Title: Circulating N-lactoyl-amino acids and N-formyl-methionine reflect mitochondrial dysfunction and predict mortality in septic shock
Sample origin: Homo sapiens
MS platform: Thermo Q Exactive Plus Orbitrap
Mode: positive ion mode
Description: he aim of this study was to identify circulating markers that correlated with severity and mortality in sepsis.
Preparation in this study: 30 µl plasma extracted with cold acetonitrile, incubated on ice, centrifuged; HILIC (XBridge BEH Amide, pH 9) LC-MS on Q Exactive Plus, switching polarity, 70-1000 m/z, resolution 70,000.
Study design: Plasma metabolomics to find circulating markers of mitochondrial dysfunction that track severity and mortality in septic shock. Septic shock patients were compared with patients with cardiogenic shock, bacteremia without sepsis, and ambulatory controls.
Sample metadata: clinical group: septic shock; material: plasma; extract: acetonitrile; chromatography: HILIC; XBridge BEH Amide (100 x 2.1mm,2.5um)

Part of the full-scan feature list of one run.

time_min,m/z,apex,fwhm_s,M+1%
6.54,350.156,3.8e4,6,-
6.54,154.061,3.6e4,9,-
6.54,175.083,3.4e4,15,-
6.54,172.097,3.4e4,14,-
6.54,206.067,3.3e4,12,-
6.54,243.134,3.1e4,9,-
6.54,204.098,3.1e4,9,-
6.54,786.600,3.0e4,6,-
6.54,155.070,3.0e4,9,-
6.56,157.061,5.3e5,17,-
6.56,306.852,3.1e5,7,-
6.56,241.070,2.7e5,10,17
6.56,135.096,2.7e5,16,-
6.56,75.055,2.5e5,16,-
6.56,180.894,2.1e5,9,-
6.56,456.998,1.6e5,6,25
6.56,231.098,1.6e5,7,-
6.56,125.071,1.6e5,18,-
6.56,109.060,1.3e5,22,-
6.56,426.801,1.1e5,6,-
6.56,172.072,9.9e4,22,-
6.56,398.811,9.6e4,5,-
6.56,300.844,8.9e4,6,-
6.56,256.300,8.4e4,19,-
6.56,136.062,8.2e4,16,-
6.56,192.050,6.7e4,7,-
6.56,448.783,6.2e4,6,-
6.56,99.067,6.1e4,16,-
6.56,115.050,5.3e4,17,-
6.56,274.092,5.2e4,5,-
6.56,363.224,4.9e4,6,-
6.56,230.115,4.8e4,5,-
6.56,112.051,4.3e4,15,-
6.56,327.008,4.3e4,14,-
6.56,420.793,4.2e4,5,-
6.56,221.077,4.1e4,6,-
6.56,192.106,4.0e4,5,-
6.56,93.021,3.8e4,16,-
6.56,318.059,3.8e4,14,-
6.56,194.102,3.7e4,7,-
6.56,214.090,3.7e4,16,-
6.58,227.114,2.4e5,5,-
6.58,244.129,8.2e4,7,-
6.58,346.844,5.4e4,6,-
6.60,180.088,5.4e5,6,-
6.60,122.081,4.7e5,18,-
6.60,169.058,1.3e5,4,-
6.62,241.129,3.3e5,4,-
6.62,365.174,2.3e5,4,-
6.62,407.213,2.1e5,5,-
6.62,343.161,1.4e5,7,-
6.62,144.066,6.0e4,18,-
6.64,191.103,4.6e5,12,-
6.64,607.156,3.9e5,8,-
6.64,88.038,3.1e5,5,-
6.64,158.092,3.0e5,5,-
6.64,101.071,2.8e5,15,-
6.64,145.097,2.7e5,4,-
6.64,205.082,2.3e5,19,-
6.64,124.037,2.2e5,15,-
6.64,127.050,1.7e5,4,-
6.64,162.076,1.7e5,92,-
6.64,171.076,1.1e5,18,-
6.64,175.071,9.1e4,4,-
6.66,75.946,4.4e5,7,-
6.66,78.768,3.1e5,15,-
6.66,217.082,2.4e5,13,-
6.66,236.089,1.6e5,9,-
6.66,73.398,1.6e5,6,-
6.66,70.065,1.2e5,11,-
6.68,638.100,1.8e5,7,-
6.68,203.103,1.6e5,10,-
6.70,166.026,8.3e5,6,-
6.70,175.031,5.5e5,5,-
6.70,627.128,5.1e5,7,-
6.70,146.044,4.5e5,7,-
6.70,77.800,4.1e5,5,-
6.70,74.060,3.1e5,18,-
6.70,310.070,3.0e5,5,-
6.70,369.001,2.9e5,12,-
6.70,73.399,2.9e5,5,-
6.70,101.047,1.7e5,7,-
6.70,140.001,1.4e5,7,-
6.70,85.040,1.3e5,374,-
6.72,287.054,8.7e5,7,-
6.72,371.075,8.6e5,7,-
6.72,73.273,8.6e5,8,-
6.72,991.119,8.1e5,6,51
6.72,665.075,6.9e5,5,-
6.72,349.054,6.1e5,8,-
6.72,661.582,5.0e5,5,-
6.72,328.081,4.2e5,6,-
6.72,339.035,3.9e5,10,-
6.72,390.082,3.0e5,5,-
6.72,82.759,3.0e5,7,-
6.72,73.524,2.6e5,7,-
6.72,85.076,2.0e5,16,-
6.72,134.045,1.8e5,10,-
6.72,676.047,1.8e5,6,-
6.72,176.055,1.6e5,13,-
6.72,72.044,1.4e5,10,-
6.72,99.092,1.4e5,8,-
6.74,83.060,5.6e5,15,-
6.74,349.017,3.4e5,19,-
6.74,507.055,3.0e5,7,-
6.74,113.071,1.9e5,15,-
6.74,97.076,1.2e5,18,-
6.76,75.947,2.6e5,6,-
6.78,683.064,2.4e5,10,-
6.78,975.155,2.0e5,5,-
6.79,393.057,2.5e5,8,-
6.81,347.016,1.3e5,31,-
6.81,351.159,1.1e5,8,-
6.81,192.032,1.1e5,12,-
6.81,705.046,8.4e4,10,-
6.81,317.065,7.8e4,11,-
6.81,372.101,7.6e4,6,-
6.81,760.583,7.2e4,11,45
6.81,309.093,7.0e4,7,-
6.81,997.136,6.2e4,7,-
6.81,263.088,5.5e4,10,-
6.81,188.092,4.7e4,8,-
6.83,667.099,3.3e5,10,-
6.83,104.992,2.5e5,8,-
6.83,205.118,1.6e5,32,-
6.83,315.263,1.4e5,7,-
6.83,152.071,1.3e5,115,-
6.83,146.118,9.2e4,30,-
6.83,390.982,9.0e4,12,-
6.83,959.190,8.5e4,8,-
6.83,346.020,7.6e4,13,-
6.83,276.196,5.7e4,11,-
6.83,782.568,4.9e4,15,-
6.83,370.999,4.5e4,29,-
6.83,118.050,3.5e4,50,-
6.85,128.953,6.3e5,5,-
6.85,114.091,5.2e5,106,-
6.85,375.008,5.2e5,13,15
6.85,629.152,3.3e5,10,22
6.85,241.070,1.7e5,17,-
6.85,396.989,1.4e5,16,-
6.85,407.213,1.3e5,6,-
6.85,651.134,1.1e5,12,-
6.85,171.076,9.2e4,31,-
6.85,344.014,7.5e4,13,-
6.85,119.090,7.4e4,467,-
6.85,355.113,6.4e4,5,-
6.85,981.171,5.7e4,8,-
6.85,148.060,5.6e4,15,-
6.85,168.096,5.3e4,502,-
6.85,302.020,5.2e4,12,-
6.85,92.037,4.3e4,13,-
6.85,435.029,4.1e4,9,-
6.85,451.004,3.8e4,25,-
6.85,727.029,3.7e4,7,-
6.87,130.050,8.5e5,29,-
6.87,132.077,7.4e5,30,5
6.87,177.087,6.7e5,28,-
6.87,157.061,4.7e5,57,8
6.87,323.181,4.4e5,7,-
6.87,473.149,3.9e5,5,-
6.87,317.056,3.4e5,275,-
6.87,118.123,3.2e5,81,-
6.87,329.201,2.2e5,6,-
6.87,127.050,1.9e5,20,-
6.87,451.167,1.9e5,5,-
6.87,135.096,1.8e5,29,-
6.87,451.203,1.6e5,6,19
6.87,203.139,1.5e5,13,-
6.87,758.569,1.3e5,13,51
6.87,73.076,1.1e5,67,-
6.87,145.097,1.1e5,12,-
6.87,256.300,9.7e4,217,-
6.87,145.061,9.6e4,24,-
6.87,403.084,9.3e4,7,-
6.87,174.087,9.2e4,22,-
6.87,71.060,9.1e4,10,-
6.87,198.037,7.0e4,11,-
6.87,318.129,6.6e4,14,-
6.87,264.119,6.6e4,22,-
6.87,360.047,6.2e4,20,-
6.87,673.116,5.8e4,12,-
6.87,457.010,5.6e4,15,-
6.87,203.066,5.6e4,11,-
6.87,204.098,5.4e4,15,-
6.87,154.061,5.1e4,64,-
6.87,104.107,5.0e4,33,-
6.87,142.061,4.6e4,475,-
6.87,408.180,4.5e4,12,-
6.87,204.123,4.4e4,23,-
6.87,190.084,4.3e4,7,-
6.87,194.102,4.1e4,25,-
6.87,144.077,4.0e4,22,-
6.87,387.151,3.4e4,10,-
6.87,189.075,3.4e4,9,-
6.87,263.124,3.4e4,11,-
6.87,178.035,3.2e4,516,-
6.87,346.131,3.2e4,7,-
6.89,351.213,2.0e5,7,-
6.89,124.087,1.8e5,72,-
